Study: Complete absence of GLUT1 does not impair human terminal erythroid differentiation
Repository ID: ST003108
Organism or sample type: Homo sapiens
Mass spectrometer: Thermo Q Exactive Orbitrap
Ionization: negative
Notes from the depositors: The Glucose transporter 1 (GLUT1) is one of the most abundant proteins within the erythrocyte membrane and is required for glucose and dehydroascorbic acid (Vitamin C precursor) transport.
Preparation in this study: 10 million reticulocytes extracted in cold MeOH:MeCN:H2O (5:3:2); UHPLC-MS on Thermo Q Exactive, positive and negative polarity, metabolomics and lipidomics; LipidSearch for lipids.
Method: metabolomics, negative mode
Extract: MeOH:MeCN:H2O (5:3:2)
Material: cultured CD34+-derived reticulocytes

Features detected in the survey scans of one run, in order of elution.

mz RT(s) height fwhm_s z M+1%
838.4328 137 1.0e4 4 1 82
671.4466 137 9.9e3 4 2 107
701.5392 137 7.8e3 3 - -
295.2276 137 4.8e4 4 1 25
864.4486 137 8.9e3 18 - -
475.3208 138 2.9e4 2 - -
211.1696 138 1.9e4 8 - -
315.2538 138 1.2e4 2 - -
611.3289 138 1.2e4 53 - -
149.0594 138 5.2e3 3 - -
299.2225 138 2.1e4 2 - -
707.3928 138 1.2e4 3 - -
152.0340 138 6.7e3 3 - -
602.3332 139 2.8e4 2 - -
249.1856 139 2.2e4 2 - -
575.3136 139 1.8e4 2 - -
179.0550 139 8.8e3 6 - -
340.2032 139 6.4e3 8 - -
765.5579 139 5.4e3 3 - -
264.1602 139 1.7e4 4 - -
173.1172 139 7.3e3 19 - -
301.1658 139 2.5e4 2 - -
347.1713 139 1.4e4 2 - -
505.3749 139 1.3e4 2 - -
197.0134 139 8.1e3 5 - -
156.0654 139 7.7e3 5 - -
161.9344 139 6.6e3 4 - -
164.0341 139 5.9e3 4 - -
145.0493 140 1.7e4 3 - -
669.4006 140 1.1e4 3 - -
447.0638 140 1.0e4 2 - -
378.3036 140 9.0e3 6 - -
419.3002 140 6.7e3 5 - -
289.0866 140 6.5e3 5 - -
239.0768 141 3.4e4 16 - -
367.2238 141 1.4e4 10 - -
833.6111 141 5.4e3 5 - -
293.1754 141 4.3e4 2 - -
688.4929 141 1.9e4 11 1 43
361.2777 141 1.6e4 16 - -
144.1097 141 1.5e4 13 - -
122.9742 141 1.4e4 5 - -
321.2430 141 1.1e4 2 - -
433.2625 141 1.1e4 8 - -
155.0701 141 1.0e4 13 - -
525.3100 141 1.0e4 3 - -
142.0496 141 1.0e4 10 - -
157.0494 141 8.6e3 9 - -
331.2840 141 8.5e3 10 - -
581.3570 141 8.4e3 4 - -
417.2676 141 8.0e3 4 - -
677.4491 141 7.8e3 8 - -
137.9852 141 7.8e3 5 - -
745.1382 141 7.5e3 4 - -
531.3724 141 7.4e3 4 - -
287.9940 141 7.3e3 7 - -
129.0178 141 7.3e3 5 - -
273.1345 141 7.0e3 2 - -
118.8982 141 6.9e3 2 - -
548.4241 141 6.1e3 3 - -
487.4191 141 5.6e3 4 - -
140.9849 141 5.5e3 3 - -
471.2625 141 3.4e4 25 - -
387.2933 141 1.7e4 25 - -
823.5489 141 1.6e4 7 - -
423.2699 141 1.6e4 22 - -
475.3907 141 1.5e4 18 - -
527.2530 141 1.4e4 22 - -
427.1818 141 1.2e4 15 - -
700.5285 141 1.2e4 2 - -
393.3121 141 9.6e3 11 - -
476.2779 141 8.0e3 3 - -
211.1332 141 8.0e3 8 - -
561.4372 141 7.8e3 5 - -
596.1203 141 7.5e3 5 - -
99.0436 141 7.1e3 3 - -
911.5654 141 6.1e3 2 - -
635.4789 142 5.7e4 2 1 47
671.4171 142 2.5e4 2 - -
369.3006 142 8.1e3 2 - -
846.6228 142 8.0e3 6 - -
117.0178 142 7.8e3 5 - -
219.1747 142 7.3e3 2 - -
211.0393 142 7.0e3 4 - -
725.5315 142 6.4e3 3 - -
417.3036 142 6.2e3 8 - -
379.2437 142 4.4e3 2 - -
515.1527 143 2.3e4 2 - -
409.2618 143 1.6e4 13 - -
745.5553 143 6.5e3 3 - -
381.2602 143 6.0e3 2 - -
727.4426 143 3.4e4 2 1 48
377.2730 143 3.2e4 36 - -
744.1401 143 9.2e3 16 - -
90.0261 143 8.9e3 8 - -
101.0592 143 8.3e3 10 - -
139.0135 143 4.9e3 3 - -
271.2278 143 3.4e4 2 - -
301.2170 144 5.8e4 1 - -
339.3263 144 4.8e4 5 1 26
243.0529 144 4.4e4 2 - -
774.5422 144 3.3e4 8 - -
227.0215 144 3.3e4 1 - -
773.5332 144 2.8e4 9 - -
74.9881 144 2.8e4 2 - -
225.0614 144 2.4e4 1 - -
136.8973 144 1.7e4 9 - -
285.0647 144 1.7e4 2 - -
725.9950 144 1.6e4 3 - -
719.4872 144 1.5e4 2 - -
535.3516 144 1.5e4 7 - -
427.2184 144 1.2e4 7 - -
92.0201 144 1.2e4 2 - -
860.5431 144 9.5e3 5 - -
73.0099 144 9.0e3 2 - -
466.3099 144 8.4e3 5 - -
663.4871 144 7.3e3 6 - -
257.1028 144 6.9e3 6 - -
187.0603 144 6.3e3 3 - -
99.0435 144 5.7e3 2 - -
313.2172 144 5.6e4 2 - -
251.2013 144 1.8e4 3 - -
476.3851 144 8.6e3 3 - -
273.1343 144 6.8e3 2 - -
443.3528 145 1.5e4 4 - -
199.0061 145 8.5e3 10 - -
159.0287 145 6.2e3 8 - -
509.2604 145 1.7e4 9 - -
397.3320 145 1.0e4 4 - -
485.2709 145 8.6e3 3 - -
125.8985 145 8.4e3 7 - -
311.2589 145 8.3e3 2 - -
771.5181 146 4.8e4 4 1 53
745.5024 146 3.1e4 3 - -
339.2902 146 2.2e4 2 - -
199.1330 146 1.7e4 4 - -
543.4809 146 1.4e4 4 - -
861.5489 146 1.3e4 5 1 70
187.0966 146 5.6e4 4 - -
365.3421 146 4.6e4 5 1 31
539.3390 146 1.9e4 1 - -
427.1816 146 6.0e3 3 - -
484.9536 147 9.3e3 10 - -
653.4057 147 6.7e4 2 1 46
347.1533 147 2.6e4 2 - -
502.2939 147 2.4e4 4 - -
799.5490 147 1.6e4 8 - -
431.3174 147 1.5e4 3 - -
118.8981 147 7.7e3 4 - -
419.3005 147 7.0e3 4 - -
257.1390 147 6.7e3 5 - -
277.2170 147 5.9e4 3 1 22
482.9568 147 9.0e3 11 - -
179.0550 147 8.9e3 15 - -
239.1284 147 7.3e3 3 - -
173.0808 148 3.6e4 5 - -
713.4901 148 7.6e3 5 - -
327.2327 148 5.3e4 2 - -
129.0178 148 8.3e3 11 - -
72.9915 148 5.6e3 3 - -
211.1332 149 8.5e3 11 - -
216.0125 149 7.7e3 16 - -
450.9933 149 7.7e3 3 - -
582.5101 149 2.4e4 9 1 49
327.1812 149 1.4e4 3 - -
463.0117 149 1.1e4 6 - -
127.0386 149 7.4e3 17 - -
536.5048 149 6.8e3 4 - -
461.0146 149 6.1e3 3 - -
157.0858 149 6.3e4 3 - -
118.9254 149 5.4e4 18 - -
640.3519 149 4.1e4 2 1 52
528.3091 149 4.0e4 3 1 27
596.5258 149 2.6e4 7 1 40
572.4811 149 1.7e4 7 1 40
448.9961 149 1.2e4 7 - -
599.5005 149 1.1e4 8 - -
465.0083 149 1.0e4 7 - -
498.9696 149 1.0e4 11 - -
663.4880 149 9.4e3 2 - -
500.9667 149 9.1e3 7 - -
166.0134 149 9.1e3 22 - -
743.5422 149 8.6e3 5 - -
470.9121 149 8.4e3 6 - -
749.5728 149 8.3e3 6 - -
327.2539 149 8.0e3 4 - -
653.4592 149 7.5e3 4 - -
593.3921 149 7.4e3 4 - -
289.0867 149 7.1e3 5 - -
238.0944 149 7.1e3 15 - -
677.4488 149 6.9e3 2 - -
351.0723 149 6.7e3 11 - -
159.9412 149 6.3e3 2 - -
436.9516 150 1.1e4 7 - -
157.0494 150 8.8e3 9 - -
438.9484 150 8.7e3 6 - -
532.9307 150 8.0e3 6 - -
162.9125 150 6.6e3 4 - -
709.9645 150 6.4e3 5 - -
288.0724 150 6.0e3 5 - -
79.9558 150 5.3e3 3 - -
477.2641 150 2.8e4 2 - -
250.1445 150 2.6e4 3 - -
496.9723 150 1.3e4 8 - -
472.9094 150 8.4e3 6 - -
159.1015 150 7.2e3 12 - -
142.9738 150 6.7e3 11 - -
118.0283 150 6.3e3 10 - -
460.3432 151 2.7e4 2 1 43
472.2585 151 6.7e3 6 - -
227.1282 151 4.3e3 4 - -
371.2911 152 6.7e4 2 1 24
385.3070 152 6.0e4 2 - -
556.3040 152 1.1e4 4 - -
313.2383 152 7.6e3 2 - -
145.0493 152 6.3e3 6 - -
171.0471 152 5.5e3 3 - -
149.9932 152 5.1e3 3 - -
91.0204 152 5.4e4 4 - -
118.8982 152 1.0e4 6 - -
133.9903 152 9.6e3 5 - -
487.4187 152 8.5e3 5 - -
137.9853 152 8.4e3 4 - -
427.2186 152 7.8e3 2 - -
125.8986 152 7.6e3 3 - -
207.1383 152 5.9e3 7 - -
187.1329 152 5.7e3 6 - -
378.2757 152 5.2e3 3 - -
548.4246 152 4.8e3 2 - -
298.0466 152 7.6e3 3 - -
464.2775 153 3.1e4 6 1 27
140.0339 153 5.2e3 3 - -
158.0810 153 5.0e3 3 - -
140.9848 154 5.6e3 2 - -
221.0812 154 7.8e3 5 - -
99.0436 154 7.8e3 4 - -
393.3126 154 7.4e3 6 - -
373.2953 154 6.9e3 8 - -
765.5597 154 6.0e3 3 - -
797.5341 154 2.5e4 3 1 54
385.3072 154 1.7e4 2 - -
590.3382 154 8.9e3 2 - -
409.2714 154 8.4e3 3 - -
692.4709 154 6.8e3 4 - -
168.0291 154 6.5e3 6 - -
99.9241 155 4.5e4 22 - -
306.1345 155 3.8e4 2 - -
247.1699 155 1.7e4 1 - -
161.0344 155 5.5e3 2 - -
141.9224 155 5.1e3 3 - -
329.2484 155 6.1e4 2 1 22
491.3162 155 3.3e4 2 - -
478.2937 155 2.6e4 4 - -
393.3007 155 2.0e4 2 - -
341.2695 155 2.0e4 3 - -
171.0652 155 8.0e3 20 - -
100.9243 155 7.2e3 5 - -
461.1156 156 2.3e4 10 - -
475.3909 157 2.2e4 9 - -
387.2028 157 7.9e3 3 - -
183.1016 157 7.6e3 3 - -
110.9742 157 9.9e3 8 - -
113.0229 157 9.6e3 3 - -
506.2885 157 8.9e3 2 - -
525.3099 157 8.3e3 17 - -
706.5714 157 7.6e3 5 - -
131.0336 157 6.7e3 4 - -
136.0390 157 6.4e3 6 - -
297.2433 157 4.0e4 2 - -
301.2170 157 3.1e4 2 - -
455.2760 157 1.2e4 5 - -
457.3167 157 1.2e4 2 - -
125.8988 157 9.7e3 2 - -
255.1962 157 7.9e3 4 - -
231.0868 157 7.9e3 2 - -
866.5891 157 6.9e3 6 - -
172.1048 157 6.8e3 3 - -
91.0204 158 6.0e4 4 - -
761.5817 158 5.9e4 32 - -
583.5122 158 3.2e4 4 1 50
724.5222 158 3.1e4 14 - -
341.1967 158 2.3e4 4 - -
543.3243 158 2.1e4 2 - -
330.2913 158 1.9e4 22 - -
434.3182 158 1.5e4 2 - -
419.3006 158 1.1e4 6 - -
787.6723 158 8.5e3 5 - -
462.1167 158 8.1e3 4 - -
313.1649 158 7.8e3 5 - -
833.6100 158 7.1e3 3 - -
257.1027 158 7.0e3 10 - -
762.5076 158 6.5e4 13 1 47
550.3147 158 1.9e4 3 - -
824.5441 158 1.4e4 12 - -
698.5128 158 8.5e3 16 - -
503.2085 158 8.3e3 24 - -
299.0986 158 7.7e3 2 - -
465.3071 158 2.3e4 18 - -
613.5591 158 1.1e4 19 - -
101.0592 158 9.2e3 3 - -
187.0601 158 7.3e3 7 - -
785.6697 159 3.3e4 18 - -
475.3824 159 3.0e4 26 - -
819.5516 159 2.8e4 15 - -
690.5807 159 2.2e4 17 - -
736.4919 159 2.1e4 4 1 41
733.5500 159 1.8e4 15 1 34
547.4214 159 1.8e4 24 - -
643.5760 159 1.7e4 17 - -
910.4537 159 1.3e4 20 - -
151.0052 159 1.2e4 2 - -
749.5718 159 9.4e3 5 - -
155.1065 159 9.1e3 3 - -
854.5899 159 7.2e3 4 - -
237.1491 159 7.1e3 8 - -
709.5057 159 6.7e3 3 - -
166.0393 159 6.8e4 4 - -
160.9341 159 6.5e4 38 - -
392.3081 159 4.8e4 68 - -
299.0438 159 4.3e4 2 - -
74.9892 159 4.0e4 2 - -
167.0365 159 4.0e4 7 - -
837.5479 159 3.9e4 13 - -
298.0457 159 3.8e4 2 - -
762.5845 159 3.0e4 19 - -
166.0431 159 2.7e4 3 - -
809.5167 159 2.6e4 15 - -
226.0237 159 2.0e4 2 - -
405.2861 159 1.5e4 48 - -
93.0173 159 1.4e4 2 - -
156.0654 159 1.0e4 7 - -
211.1332 159 1.0e4 30 - -
593.3921 159 8.2e3 15 - -
739.5390 159 7.9e3 4 - -
74.9889 160 5.2e4 2 - -
329.2484 160 2.6e4 2 - -
92.0200 160 2.4e4 2 - -
719.5343 160 1.7e4 20 - -
743.5418 160 1.3e4 5 - -
135.0491 160 8.9e3 24 - -
150.0078 160 1.5e4 3 - -
843.5936 160 1.4e4 16 - -
569.2012 160 1.4e4 2 - -
745.1379 160 1.0e4 26 - -
836.5445 160 6.6e4 18 - -
711.4474 160 4.2e4 2 1 40
515.2138 160 4.1e4 2 1 29
737.5364 160 3.5e4 17 - -
828.5757 160 2.7e4 22 1 56
146.9646 160 1.1e4 21 - -
215.0321 160 9.7e3 23 - -
79.9558 160 8.4e3 8 - -
847.4436 160 8.3e3 3 - -
299.1494 160 7.5e3 4 - -
452.2782 161 5.6e4 5 - -
788.5206 161 2.1e4 7 1 60
150.0006 161 1.2e4 67 - -
373.2775 161 1.1e4 12 - -
780.5847 161 1.0e4 4 - -
90.0261 161 9.7e3 19 - -
561.4371 161 8.6e3 3 - -
97.0643 161 7.0e3 10 - -
808.5134 161 4.0e4 19 - -
839.5634 161 3.1e4 18 - -
580.3593 161 3.0e4 22 - -
741.5271 161 2.3e4 15 - -
835.5326 161 2.2e4 15 - -
709.4626 161 1.3e4 17 - -
715.6098 161 1.2e4 7 - -
92.9264 161 1.1e4 24 - -
866.4636 161 9.6e3 18 - -
259.1184 161 7.8e3 4 - -
213.0550 161 7.8e3 3 - -
126.9035 161 7.3e3 4 - -
403.3245 162 5.5e4 44 - -
136.8973 162 2.3e4 5 - -
619.4834 162 2.0e4 18 - -
738.5403 162 1.9e4 15 - -
217.8532 162 1.1e4 14 - -
911.4567 162 9.7e3 3 - -
271.1185 162 8.6e3 8 - -
161.9344 162 8.5e3 13 - -
197.0134 162 7.9e3 15 - -
782.4976 162 7.6e3 5 - -
100.9243 162 7.4e3 5 - -
216.0541 162 6.9e3 13 - -
217.1076 162 6.5e3 3 - -
139.0136 162 6.4e3 5 - -
299.2588 162 3.0e4 3 - -
378.2925 162 2.5e4 49 - -
427.2186 162 1.1e4 3 - -
140.9848 162 8.6e3 7 - -
487.4186 162 8.4e3 6 - -
307.1942 162 8.3e3 3 - -
787.6714 162 7.3e3 6 - -
513.3597 162 7.2e3 5 - -
194.9049 162 3.2e4 17 - -
775.5461 162 2.1e4 13 - -
786.5297 162 1.6e4 27 - -
195.0442 162 1.4e4 41 - -
